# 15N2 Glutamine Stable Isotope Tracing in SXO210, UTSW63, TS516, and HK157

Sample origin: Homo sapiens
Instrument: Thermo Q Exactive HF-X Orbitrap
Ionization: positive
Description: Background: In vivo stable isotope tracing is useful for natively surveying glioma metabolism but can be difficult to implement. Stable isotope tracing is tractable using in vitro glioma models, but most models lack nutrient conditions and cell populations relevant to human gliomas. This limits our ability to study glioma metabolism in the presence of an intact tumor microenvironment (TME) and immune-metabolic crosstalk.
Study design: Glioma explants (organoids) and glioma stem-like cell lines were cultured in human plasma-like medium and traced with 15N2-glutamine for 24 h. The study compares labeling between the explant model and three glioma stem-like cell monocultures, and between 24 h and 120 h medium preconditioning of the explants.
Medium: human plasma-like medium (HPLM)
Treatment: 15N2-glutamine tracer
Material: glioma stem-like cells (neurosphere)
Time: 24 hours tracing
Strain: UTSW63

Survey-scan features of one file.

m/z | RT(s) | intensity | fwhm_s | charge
693.038 | 524 | 5.5e4 | 6 | -
242.000 | 524 | 5.3e4 | 7 | -
405.197 | 524 | 5.1e4 | 10 | -
672.941 | 524 | 5.1e4 | 8 | -
715.021 | 524 | 4.7e4 | 7 | -
322.999 | 524 | 4.5e4 | 6 | -
314.145 | 524 | 4.2e4 | 5 | -
341.017 | 524 | 3.7e4 | 10 | -
244.078 | 524 | 3.6e4 | 6 | -
647.091 | 524 | 3.5e4 | 8 | -
158.153 | 524 | 3.3e4 | 15 | -
118.065 | 524 | 2.7e4 | 27 | -
220.018 | 525 | 1.8e5 | 7 | -
235.992 | 525 | 1.5e5 | 7 | -
227.063 | 525 | 1.2e5 | 13 | -
122.084 | 525 | 9.5e4 | 19 | -
180.086 | 525 | 7.7e4 | 24 | -
215.007 | 525 | 7.2e4 | 6 | -
139.051 | 525 | 6.1e4 | 6 | -
610.009 | 525 | 5.5e4 | 8 | -
372.099 | 525 | 4.7e4 | 28 | -
304.160 | 525 | 4.7e4 | 8 | -
347.043 | 525 | 4.7e4 | 15 | -
195.122 | 525 | 3.8e4 | 22 | -
514.083 | 525 | 3.7e4 | 5 | -
262.139 | 525 | 3.6e4 | 14 | -
79.263 | 525 | 2.8e4 | 6 | -
88.112 | 525 | 2.7e4 | 20 | -
324.001 | 525 | 2.4e4 | 15 | -
550.071 | 526 | 2.4e5 | 8 | 1
199.034 | 526 | 1.7e5 | 6 | -
566.045 | 526 | 1.4e5 | 8 | -
232.060 | 526 | 1.1e5 | 9 | -
130.159 | 526 | 7.1e4 | 34 | -
401.138 | 526 | 6.9e4 | 21 | -
245.112 | 526 | 5.8e4 | 6 | -
375.042 | 526 | 5.4e4 | 6 | -
158.044 | 526 | 5.3e4 | 8 | -
257.974 | 526 | 5.3e4 | 6 | -
264.120 | 526 | 4.4e4 | 7 | -
77.572 | 526 | 2.2e4 | 8 | -
136.048 | 527 | 2.8e5 | 7 | -
231.987 | 527 | 2.4e5 | 7 | -
152.021 | 527 | 1.6e5 | 7 | -
176.055 | 527 | 1.1e5 | 8 | -
130.086 | 527 | 8.5e4 | 5 | -
276.154 | 527 | 8.1e4 | 8 | -
245.056 | 527 | 7.7e4 | 9 | -
739.125 | 527 | 6.8e4 | 5 | -
100.112 | 527 | 5.2e4 | 26 | -
88.039 | 527 | 5.1e4 | 14 | -
239.105 | 527 | 3.6e4 | 12 | -
432.084 | 527 | 3.4e4 | 27 | -
180.903 | 527 | 3.3e4 | 13 | -
228.195 | 527 | 3.1e4 | 72 | -
333.168 | 527 | 2.8e4 | 14 | -
253.969 | 529 | 2.7e5 | 9 | -
445.058 | 529 | 2.7e5 | 6 | -
290.019 | 529 | 2.3e5 | 9 | -
335.072 | 529 | 1.1e5 | 7 | -
312.001 | 529 | 1.0e5 | 8 | -
261.029 | 529 | 1.0e5 | 9 | -
88.021 | 529 | 1.0e5 | 12 | -
224.796 | 529 | 8.8e4 | 15 | -
353.061 | 529 | 8.5e4 | 9 | -
588.027 | 529 | 7.7e4 | 7 | -
195.016 | 529 | 7.4e4 | 6 | -
269.943 | 529 | 7.2e4 | 8 | -
314.975 | 529 | 5.9e4 | 13 | -
327.975 | 529 | 5.9e4 | 7 | -
194.032 | 529 | 5.8e4 | 7 | -
275.951 | 529 | 5.1e4 | 7 | -
362.013 | 529 | 3.6e4 | 5 | -
85.076 | 529 | 3.2e4 | 22 | -
166.086 | 529 | 2.9e4 | 33 | -
194.084 | 529 | 2.5e4 | 7 | -
198.088 | 530 | 1.8e5 | 13 | -
262.049 | 530 | 1.8e5 | 10 | -
213.039 | 530 | 1.5e5 | 7 | -
324.058 | 530 | 1.4e5 | 10 | -
194.102 | 530 | 1.3e5 | 10 | -
448.063 | 530 | 8.2e4 | 8 | -
841.103 | 530 | 8.0e4 | 5 | 1
258.109 | 530 | 7.8e4 | 12 | -
310.085 | 530 | 7.5e4 | 9 | -
176.091 | 530 | 7.1e4 | 19 | -
177.086 | 530 | 6.9e4 | 20 | -
259.977 | 530 | 6.5e4 | 8 | -
346.040 | 530 | 6.1e4 | 8 | -
257.041 | 530 | 6.1e4 | 8 | -
251.996 | 530 | 5.8e4 | 7 | -
256.006 | 530 | 5.4e4 | 6 | -
300.859 | 530 | 4.9e4 | 16 | -
134.026 | 530 | 4.3e4 | 6 | -
169.062 | 530 | 4.0e4 | 10 | -
743.038 | 530 | 3.9e4 | 8 | -
338.340 | 530 | 3.7e4 | 15 | -
315.110 | 530 | 3.4e4 | 9 | -
122.088 | 530 | 3.3e4 | 20 | -
172.096 | 530 | 3.1e4 | 15 | -
179.048 | 530 | 3.1e4 | 12 | -
112.050 | 531 | 1.5e5 | 10 | -
325.055 | 531 | 1.3e5 | 8 | -
113.047 | 531 | 1.3e5 | 8 | -
132.065 | 531 | 1.1e5 | 17 | -
97.041 | 531 | 9.7e4 | 9 | -
616.043 | 531 | 9.2e4 | 5 | -
447.066 | 531 | 8.7e4 | 7 | -
465.142 | 531 | 7.3e4 | 14 | -
229.021 | 531 | 7.2e4 | 10 | -
347.036 | 531 | 7.1e4 | 9 | -
122.078 | 531 | 6.8e4 | 17 | -
120.065 | 531 | 6.4e4 | 15 | -
638.025 | 531 | 5.7e4 | 7 | -
129.065 | 531 | 5.2e4 | 20 | -
325.042 | 531 | 5.2e4 | 9 | -
108.044 | 531 | 4.6e4 | 19 | -
127.051 | 531 | 3.8e4 | 8 | -
290.268 | 531 | 3.7e4 | 14 | -
77.617 | 531 | 3.1e4 | 15 | -
268.131 | 531 | 3.0e4 | 23 | -
322.076 | 531 | 2.9e4 | 12 | -
82.052 | 531 | 2.7e4 | 19 | -
786.598 | 531 | 2.5e4 | 10 | -
160.060 | 532 | 1.7e5 | 8 | -
235.091 | 532 | 9.7e4 | 13 | -
406.004 | 532 | 8.7e4 | 7 | -
310.200 | 532 | 6.4e4 | 17 | -
760.581 | 532 | 6.3e4 | 12 | -
89.079 | 532 | 5.7e4 | 23 | -
419.313 | 532 | 5.5e4 | 19 | -
706.977 | 532 | 4.9e4 | 8 | -
78.768 | 532 | 4.6e4 | 9 | -
683.998 | 532 | 4.0e4 | 8 | -
365.205 | 532 | 4.0e4 | 40 | -
546.026 | 532 | 3.5e4 | 8 | -
73.076 | 532 | 3.0e4 | 14 | -
213.048 | 533 | 2.0e5 | 9 | -
96.044 | 533 | 2.0e5 | 12 | -
442.963 | 533 | 2.0e5 | 10 | -
647.039 | 533 | 2.0e5 | 9 | 1
669.021 | 533 | 1.9e5 | 10 | 1
145.062 | 533 | 1.6e5 | 8 | -
403.130 | 533 | 1.4e5 | 15 | -
392.966 | 533 | 1.3e5 | 8 | -
224.799 | 533 | 1.1e5 | 9 | -
309.093 | 533 | 1.1e5 | 13 | -
380.987 | 533 | 1.1e5 | 8 | -
106.106 | 533 | 9.6e4 | 12 | -
98.060 | 533 | 9.1e4 | 12 | -
132.101 | 533 | 7.9e4 | 27 | -
809.007 | 533 | 7.1e4 | 6 | -
172.152 | 533 | 5.9e4 | 14 | -
394.963 | 533 | 5.5e4 | 6 | -
213.159 | 533 | 5.2e4 | 17 | -
109.028 | 533 | 5.1e4 | 10 | -
392.983 | 533 | 5.1e4 | 9 | -
396.961 | 533 | 5.0e4 | 5 | -
72.044 | 533 | 4.8e4 | 13 | -
759.010 | 533 | 4.4e4 | 7 | -
84.063 | 533 | 3.9e4 | 20 | -
979.075 | 533 | 3.8e4 | 7 | -
100.039 | 533 | 3.8e4 | 15 | -
418.943 | 533 | 3.7e4 | 6 | -
314.145 | 533 | 3.6e4 | 5 | -
115.094 | 533 | 3.2e4 | 16 | -
134.081 | 533 | 2.3e4 | 41 | -
144.065 | 534 | 2.6e5 | 10 | -
646.042 | 534 | 2.4e5 | 10 | -
263.086 | 534 | 2.4e5 | 9 | -
97.028 | 534 | 2.1e5 | 9 | -
126.055 | 534 | 1.6e5 | 10 | -
674.032 | 534 | 1.3e5 | 9 | -
378.989 | 534 | 1.3e5 | 8 | -
301.042 | 534 | 1.3e5 | 13 | -
398.974 | 534 | 8.2e4 | 9 | -
754.014 | 534 | 8.1e4 | 9 | -
184.063 | 534 | 7.9e4 | 9 | -
427.986 | 534 | 7.8e4 | 10 | -
168.065 | 534 | 7.5e4 | 10 | -
400.970 | 534 | 6.8e4 | 6 | -
127.039 | 534 | 6.8e4 | 13 | -
145.097 | 534 | 6.6e4 | 14 | -
85.041 | 534 | 5.8e4 | 3 | -
414.947 | 534 | 5.1e4 | 9 | -
191.066 | 534 | 4.9e4 | 19 | -
422.034 | 534 | 4.5e4 | 7 | -
169.133 | 534 | 4.1e4 | 9 | -
768.119 | 534 | 4.0e4 | 8 | -
214.969 | 534 | 3.7e4 | 7 | -
179.982 | 534 | 3.6e4 | 9 | -
616.073 | 534 | 3.6e4 | 7 | -
99.057 | 534 | 3.1e4 | 8 | -
653.048 | 535 | 2.5e5 | 9 | 1
387.969 | 535 | 2.3e5 | 13 | -
668.024 | 535 | 2.1e5 | 10 | -
186.033 | 535 | 1.6e5 | 33 | -
690.006 | 535 | 1.2e5 | 10 | -
675.030 | 535 | 1.1e5 | 9 | -
691.002 | 535 | 1.0e5 | 8 | 1
705.979 | 535 | 5.6e4 | 8 | -
197.053 | 535 | 3.3e4 | 26 | -
300.861 | 535 | 3.3e4 | 11 | -
107.084 | 535 | 2.5e4 | 10 | -
393.978 | 537 | 2.2e5 | 13 | 1
118.122 | 537 | 1.1e5 | 288 | -
122.084 | 537 | 8.9e4 | 8 | -
431.933 | 537 | 7.0e4 | 13 | -
415.960 | 537 | 5.7e4 | 14 | -
957.094 | 537 | 3.0e4 | 6 | -
699.019 | 537 | 2.8e4 | 6 | -
403.178 | 537 | 2.7e4 | 22 | -
207.972 | 537 | 2.4e4 | 20 | -
409.951 | 538 | 1.5e5 | 12 | -
370.998 | 538 | 9.9e4 | 9 | -
106.088 | 538 | 7.6e4 | 14 | -
306.024 | 538 | 4.5e4 | 7 | -
416.945 | 538 | 3.9e4 | 9 | -
124.085 | 538 | 3.2e4 | 8 | -
425.925 | 538 | 2.8e4 | 9 | -
241.984 | 538 | 1.8e4 | 9 | -
351.011 | 539 | 1.2e5 | 8 | -
106.107 | 539 | 8.1e4 | 7 | -
386.972 | 539 | 3.9e4 | 8 | -
134.117 | 539 | 3.0e4 | 29 | -
447.907 | 539 | 2.8e4 | 14 | -
193.133 | 539 | 2.8e4 | 49 | -
372.993 | 539 | 2.5e4 | 9 | -
166.051 | 540 | 4.5e4 | 32 | -
337.886 | 540 | 3.1e4 | 26 | -
73.076 | 541 | 2.5e4 | 25 | -
234.909 | 541 | 2.5e4 | 14 | -
320.872 | 542 | 9.2e4 | 81 | -
398.849 | 542 | 6.6e4 | 78 | -
518.898 | 542 | 4.4e4 | 34 | -
291.129 | 542 | 2.6e4 | 7 | -
80.948 | 544 | 1.2e5 | 81 | -
136.061 | 544 | 1.2e5 | 8 | -
367.990 | 544 | 2.6e4 | 9 | -
120.966 | 544 | 2.5e4 | 7 | -
400.885 | 545 | 4.4e4 | 9 | -
336.846 | 545 | 2.9e4 | 71 | -
416.860 | 545 | 2.9e4 | 13 | -
442.856 | 545 | 2.9e4 | 19 | -
278.062 | 545 | 2.4e4 | 6 | -
243.935 | 545 | 2.4e4 | 12 | -
127.050 | 545 | 2.1e4 | 32 | -
127.086 | 545 | 1.9e4 | 8 | -
141.065 | 545 | 1.8e4 | 13 | -
98.984 | 546 | 7.2e4 | 8 | -
304.999 | 546 | 6.8e4 | 8 | -
320.974 | 546 | 4.7e4 | 9 | -
319.876 | 546 | 3.3e4 | 26 | -
380.867 | 546 | 2.5e4 | 36 | -
283.017 | 547 | 8.6e4 | 9 | -
247.003 | 547 | 2.9e4 | 18 | -
232.140 | 547 | 2.8e4 | 14 | -
96.927 | 547 | 2.7e4 | 18 | -
298.992 | 547 | 2.5e4 | 12 | -
321.872 | 547 | 2.1e4 | 16 | -
92.057 | 547 | 2.0e4 | 18 | -
412.962 | 547 | 1.9e4 | 18 | -
606.367 | 547 | 1.8e4 | 16 | -
428.034 | 548 | 5.1e4 | 15 | -
253.042 | 548 | 2.9e4 | 6 | -
450.017 | 548 | 2.7e4 | 7 | -
380.839 | 548 | 2.2e4 | 19 | -
230.247 | 548 | 2.0e4 | 13 | -
98.919 | 550 | 4.4e4 | 8 | -
206.055 | 550 | 2.1e4 | 13 | -
231.061 | 550 | 2.0e4 | 14 | -
121.101 | 550 | 1.9e4 | 19 | -
136.061 | 551 | 1.2e5 | 11 | -
96.921 | 551 | 1.1e5 | 82 | -
360.864 | 551 | 2.8e4 | 33 | -
207.158 | 551 | 2.3e4 | 7 | -
118.110 | 551 | 2.1e4 | 72 | -
138.135 | 551 | 1.8e4 | 14 | -
352.116 | 552 | 5.2e4 | 9 | -
323.024 | 552 | 2.8e4 | 18 | -
374.098 | 552 | 2.8e4 | 12 | -
299.060 | 552 | 2.3e4 | 20 | -
138.066 | 552 | 2.2e4 | 14 | -
322.870 | 552 | 2.2e4 | 16 | -
437.132 | 553 | 8.8e4 | 12 | -
459.113 | 553 | 4.6e4 | 9 | -
484.274 | 553 | 2.9e4 | 20 | -
172.115 | 553 | 2.4e4 | 39 | -
397.852 | 553 | 2.3e4 | 8 | -
132.084 | 553 | 2.2e4 | 11 | -
404.857 | 553 | 2.1e4 | 16 | -
164.091 | 553 | 2.0e4 | 26 | -
116.107 | 553 | 2.0e4 | 9 | -
349.006 | 554 | 2.2e5 | 12 | -
242.641 | 554 | 1.2e5 | 14 | -
326.998 | 554 | 7.5e4 | 13 | -
370.988 | 554 | 4.0e4 | 12 | -
342.972 | 554 | 3.6e4 | 13 | -
408.944 | 554 | 2.9e4 | 12 | -
391.959 | 554 | 2.3e4 | 43 | -
339.883 | 554 | 2.0e4 | 16 | -
414.823 | 554 | 2.0e4 | 16 | -
93.070 | 554 | 1.8e4 | 20 | -
305.016 | 555 | 1.7e5 | 11 | -
107.085 | 555 | 2.3e4 | 41 | -
364.954 | 555 | 2.0e4 | 6 | -
262.977 | 555 | 1.9e4 | 16 | -
285.068 | 557 | 2.1e5 | 31 | 1
122.083 | 557 | 9.7e4 | 19 | -
90.074 | 557 | 4.7e4 | 68 | -
304.160 | 557 | 2.4e4 | 7 | -
118.064 | 557 | 2.0e4 | 6 | -
329.032 | 557 | 1.9e4 | 7 | -
378.830 | 557 | 1.9e4 | 7 | -
427.093 | 558 | 1.6e5 | 12 | -
449.075 | 558 | 8.0e4 | 7 | -
386.962 | 558 | 3.0e4 | 12 | -
428.090 | 558 | 2.7e4 | 11 | -
89.107 | 558 | 2.6e4 | 46 | -
426.882 | 558 | 2.6e4 | 74 | -
82.052 | 558 | 2.5e4 | 9 | -
163.075 | 558 | 2.5e4 | 12 | -
222.087 | 558 | 2.1e4 | 14 | -
304.898 | 559 | 1.2e5 | 83 | -
190.992 | 559 | 5.4e4 | 7 | -
206.966 | 559 | 5.3e4 | 7 | -
465.049 | 559 | 2.9e4 | 11 | -
534.872 | 559 | 2.6e4 | 51 | -
216.978 | 559 | 2.4e4 | 36 | -
149.059 | 559 | 2.3e4 | 20 | -
175.118 | 559 | 2.1e4 | 14 | -
124.058 | 559 | 1.9e4 | 11 | -
220.925 | 560 | 3.4e4 | 18 | -
268.131 | 560 | 2.0e4 | 15 | -
454.813 | 560 | 1.8e4 | 11 | -
195.122 | 561 | 3.2e4 | 19 | -
517.901 | 561 | 3.1e4 | 43 | -
172.096 | 561 | 3.0e4 | 9 | -
307.050 | 561 | 2.4e4 | 25 | -
219.026 | 561 | 2.1e4 | 20 | -
244.932 | 562 | 5.8e4 | 33 | -
375.007 | 562 | 5.6e4 | 34 | -
158.921 | 562 | 5.0e4 | 69 | -
224.799 | 562 | 4.4e4 | 21 | -
124.024 | 562 | 2.8e4 | 21 | -
157.097 | 562 | 2.5e4 | 29 | -
142.947 | 564 | 8.1e4 | 48 | -
103.086 | 564 | 7.0e4 | 125 | -
80.954 | 564 | 3.1e4 | 60 | -
234.909 | 564 | 2.2e4 | 12 | -
307.025 | 564 | 2.2e4 | 32 | -
201.071 | 564 | 2.2e4 | 24 | -
167.110 | 564 | 1.9e4 | 16 | -
276.195 | 565 | 2.3e4 | 28 | -
92.070 | 565 | 2.1e4 | 8 | -
178.992 | 566 | 4.7e4 | 9 | -
194.966 | 566 | 2.3e4 | 9 | -
236.898 | 566 | 2.3e4 | 35 | -
606.365 | 566 | 2.0e4 | 13 | -
290.883 | 566 | 1.8e4 | 11 | -
216.948 | 567 | 4.0e4 | 5 | -
200.974 | 567 | 3.3e4 | 5 | -
132.084 | 567 | 2.3e4 | 12 | -
116.107 | 567 | 2.0e4 | 20 | -
626.997 | 568 | 9.6e4 | 9 | 1
633.005 | 568 | 5.5e4 | 12 | -
648.978 | 568 | 5.4e4 | 11 | -
605.015 | 568 | 4.5e4 | 11 | -
427.986 | 568 | 3.0e4 | 8 | -
82.052 | 568 | 2.5e4 | 21 | -
149.070 | 568 | 2.0e4 | 11 | -
426.989 | 570 | 1.9e5 | 11 | -
589.041 | 570 | 1.2e5 | 12 | 1
406.004 | 570 | 8.5e4 | 12 | -
584.086 | 570 | 5.1e4 | 12 | -
422.034 | 570 | 5.0e4 | 11 | -
252.048 | 570 | 2.8e4 | 65 | -
227.063 | 570 | 2.3e4 | 5 | -
306.896 | 570 | 2.2e4 | 14 | -
391.283 | 570 | 2.2e4 | 26 | -
73.076 | 570 | 2.0e4 | 16 | -
97.028 | 571 | 1.8e5 | 9 | -
611.023 | 571 | 1.1e5 | 12 | 1
442.963 | 571 | 5.8e4 | 9 | -
283.018 | 571 | 3.5e4 | 13 | -
114.892 | 571 | 2.2e4 | 53 | -
121.101 | 572 | 2.2e4 | 31 | -
436.805 | 572 | 2.0e4 | 11 | -
261.036 | 572 | 2.0e4 | 11 | -
404.175 | 572 | 1.9e4 | 25 | -
164.929 | 573 | 4.8e4 | 39 | -
396.914 | 573 | 2.7e4 | 13 | -
504.859 | 573 | 2.1e4 | 16 | -
97.064 | 573 | 2.0e4 | 32 | -
448.119 | 574 | 2.7e4 | 14 | -
141.065 | 574 | 2.4e4 | 25 | -
127.039 | 574 | 2.2e4 | 11 | -
318.058 | 574 | 2.0e4 | 16 | -
115.086 | 574 | 1.9e4 | 16 | -
226.903 | 574 | 1.8e4 | 12 | -
